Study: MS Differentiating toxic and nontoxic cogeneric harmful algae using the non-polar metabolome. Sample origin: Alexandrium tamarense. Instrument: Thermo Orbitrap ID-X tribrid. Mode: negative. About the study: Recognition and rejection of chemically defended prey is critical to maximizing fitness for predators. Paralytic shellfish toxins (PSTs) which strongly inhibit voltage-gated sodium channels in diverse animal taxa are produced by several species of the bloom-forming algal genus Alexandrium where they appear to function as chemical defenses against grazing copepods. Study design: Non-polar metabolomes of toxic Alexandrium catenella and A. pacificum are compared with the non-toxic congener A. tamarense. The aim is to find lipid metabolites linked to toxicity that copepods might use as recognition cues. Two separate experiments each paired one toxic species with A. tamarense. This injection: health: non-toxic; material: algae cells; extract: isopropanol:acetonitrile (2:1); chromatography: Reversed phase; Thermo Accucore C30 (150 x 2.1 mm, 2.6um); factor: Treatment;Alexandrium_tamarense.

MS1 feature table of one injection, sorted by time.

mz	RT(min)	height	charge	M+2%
835.483	3.36	1.5e5	-	-
710.558	3.36	1.1e5	-	-
821.553	3.36	1.1e5	-	-
955.564	3.37	5.5e5	1	18
667.479	3.37	3.7e5	1	-
1559.067	3.37	3.0e5	1	63
890.600	3.37	1.8e5	1	-
757.466	3.37	1.1e5	-	-
999.535	3.38	1.7e5	1	-
1095.633	3.39	4.7e5	1	27
981.580	3.39	4.2e5	1	23
1001.514	3.39	3.3e5	1	28
1019.614	3.39	2.6e5	1	-
823.477	3.39	2.6e5	1	-
1597.990	3.39	1.2e5	1	53
887.426	3.40	2.0e5	1	-
923.475	3.40	1.3e5	1	-
835.498	3.40	1.2e5	-	-
519.027	3.40	1.0e5	-	-
509.395	3.41	2.7e5	1	-
231.932	3.41	2.3e5	-	-
863.564	3.41	2.2e5	1	-
355.019	3.41	1.8e5	-	-
901.493	3.41	1.6e5	1	-
773.500	3.41	1.2e5	1	-
818.514	3.41	1.1e5	-	-
399.009	3.41	1.1e5	-	-
156.981	3.41	1.1e5	-	-
1445.754	3.41	1.0e5	1	-
473.005	3.41	9.8e4	-	-
651.484	3.42	5.7e5	1	15
971.554	3.42	4.3e5	1	-
793.511	3.42	4.0e5	1	-
458.397	3.42	3.8e5	1	-
949.534	3.42	3.1e5	1	-
159.975	3.42	2.6e5	-	-
805.559	3.42	1.5e5	1	-
993.664	3.42	1.4e5	1	-
291.008	3.42	1.4e5	-	-
293.176	3.42	1.3e5	-	-
683.420	3.42	1.2e5	-	-
847.569	3.42	1.1e5	-	-
800.485	3.42	1.0e5	-	-
861.585	3.43	6.6e5	1	16
792.563	3.43	3.6e5	1	-
533.389	3.43	2.6e5	-	-
1006.578	3.43	2.3e5	1	-
654.487	3.43	1.9e5	-	-
1010.854	3.43	1.8e5	1	-
1265.983	3.43	1.4e5	-	-
323.013	3.43	1.1e5	-	-
1351.689	3.43	1.1e5	-	-
792.527	3.44	4.1e5	1	52
602.446	3.44	3.3e5	-	-
680.430	3.44	2.2e5	-	-
822.537	3.44	1.8e5	-	-
672.488	3.44	1.7e5	-	-
507.479	3.44	1.1e5	-	-
197.808	3.45	6.6e5	-	-
195.811	3.45	4.5e5	-	-
199.805	3.45	2.8e5	-	-
849.517	3.45	1.5e5	-	-
888.571	3.45	1.5e5	-	-
1079.286	3.45	1.4e5	-	-
241.011	3.45	1.1e5	-	-
1157.719	3.46	3.7e5	1	-
1553.992	3.46	2.8e5	1	87
869.542	3.46	2.1e5	-	-
1632.005	3.46	1.2e5	-	-
836.573	3.46	6.4e5	1	-
868.595	3.46	5.6e5	1	-
1580.007	3.46	2.3e5	1	-
804.563	3.46	1.8e5	-	-
851.564	3.46	1.3e5	1	-
807.538	3.47	2.5e5	1	-
1538.051	3.47	1.9e5	1	70
713.485	3.47	1.6e5	-	-
1015.529	3.48	3.6e5	1	-
793.475	3.48	2.0e5	-	-
777.249	3.48	1.9e5	-	-
1002.553	3.48	1.8e5	-	-
753.979	3.48	1.8e5	-	-
1001.550	3.48	1.7e5	-	-
865.408	3.49	4.1e5	1	-
771.546	3.49	3.6e5	-	-
759.491	3.49	3.2e5	-	-
809.490	3.49	2.2e5	-	-
763.465	3.49	1.9e5	-	-
760.482	3.49	1.8e5	-	-
1633.010	3.49	1.7e5	-	-
1614.026	3.49	1.6e5	1	-
805.503	3.49	1.4e5	-	-
191.498	3.49	1.4e5	-	-
812.484	3.49	1.1e5	-	-
173.435	3.50	3.2e5	-	-
1632.072	3.50	1.5e5	1	-
889.616	3.50	1.2e5	-	-
1148.691	3.50	1.2e5	-	-
730.475	3.51	2.3e5	-	-
1537.048	3.51	1.7e5	-	-
1601.047	3.51	1.7e5	1	-
225.008	3.51	1.5e5	-	-
770.487	3.52	2.7e5	-	-
1765.952	3.52	2.0e5	1	-
763.501	3.52	1.9e5	-	-
1604.068	3.52	1.6e5	-	-
772.559	3.52	1.3e5	-	-
1366.976	3.53	6.1e5	1	29
833.554	3.53	5.5e5	1	-
1161.892	3.53	3.6e5	-	-
1553.956	3.53	3.5e5	1	51
1237.778	3.53	2.1e5	1	-
173.436	3.53	1.9e5	-	-
810.493	3.53	1.6e5	-	-
1191.773	3.53	1.2e5	1	-
854.600	3.53	1.1e5	-	-
794.505	3.54	4.2e5	1	-
442.410	3.54	3.9e5	-	-
999.498	3.54	2.6e5	1	-
1551.065	3.54	2.5e5	1	-
764.505	3.54	1.7e5	-	-
1558.993	3.54	1.6e5	-	-
774.516	3.54	1.5e5	-	-
1595.090	3.54	1.5e5	-	-
1540.013	3.54	1.4e5	-	-
1466.974	3.54	1.2e5	-	-
957.580	3.55	6.2e5	1	-
199.805	3.55	5.5e5	-	-
717.495	3.55	2.7e5	1	-
850.589	3.55	2.2e5	-	-
739.500	3.55	2.1e5	-	-
1842.133	3.55	1.3e5	1	-
794.509	3.56	4.5e5	1	-
355.321	3.56	1.1e5	-	-
839.532	3.57	6.6e5	1	23
1495.060	3.57	3.5e5	1	44
467.423	3.57	1.6e5	1	-
1982.270	3.57	1.1e5	-	-
894.588	3.58	3.5e5	1	25
1764.235	3.58	2.9e5	1	73
933.580	3.58	1.8e5	1	41
764.546	3.58	1.5e5	-	-
1634.192	3.59	5.5e5	1	45
842.561	3.59	2.4e5	1	-
1504.151	3.59	2.0e5	1	48
972.603	3.60	3.3e5	1	23
743.487	3.60	3.2e5	1	-
766.524	3.60	1.2e5	1	-
1666.962	3.60	1.1e5	-	-
731.487	3.62	4.3e5	1	-
666.495	3.62	2.8e5	1	-
1629.129	3.62	2.2e5	1	59
905.544	3.63	4.0e5	1	18
1499.087	3.63	2.5e5	1	34
793.494	3.63	1.2e5	-	-
501.036	3.63	9.9e4	-	-
999.498	3.64	2.9e5	1	24
1494.025	3.64	1.2e5	1	-
465.018	3.64	1.1e5	-	-
804.584	3.65	2.4e5	1	-
660.461	3.65	2.1e5	1	-
1606.031	3.65	1.6e5	1	69
971.554	3.65	1.6e5	1	-
786.501	3.65	1.5e5	-	-
231.932	3.65	1.5e5	-	-
308.998	3.65	1.1e5	-	-
759.482	3.66	5.5e5	1	30
883.488	3.66	4.9e5	1	-
806.542	3.66	3.6e5	1	-
696.542	3.66	1.3e5	1	-
949.506	3.67	3.5e5	1	21
1259.701	3.67	3.0e5	1	29
801.516	3.67	2.7e5	1	-
821.554	3.67	2.6e5	1	-
662.500	3.67	2.2e5	1	-
951.599	3.67	1.9e5	1	-
433.263	3.67	1.9e5	-	-
902.586	3.67	1.9e5	1	-
323.013	3.67	1.5e5	-	-
933.567	3.67	1.4e5	1	-
527.319	3.67	1.1e5	-	-
618.474	3.67	1.1e5	-	-
919.557	3.68	4.3e5	1	23
1051.491	3.68	1.5e5	1	-
789.530	3.68	1.2e5	1	-
605.334	3.68	9.9e4	-	-
897.642	3.69	1.6e5	1	-
1633.079	3.69	1.4e5	1	73
405.017	3.69	1.2e5	-	-
1017.577	3.69	6.2e5	1	24
813.480	3.69	4.5e5	-	-
811.464	3.69	3.0e5	-	-
816.563	3.69	2.6e5	-	-
795.527	3.69	2.4e5	-	-
1093.302	3.69	2.2e5	1	-
958.612	3.69	1.8e5	1	-
916.595	3.69	1.8e5	-	-
341.004	3.69	1.5e5	-	-
897.589	3.69	1.1e5	-	-
455.422	3.69	1.0e5	-	-
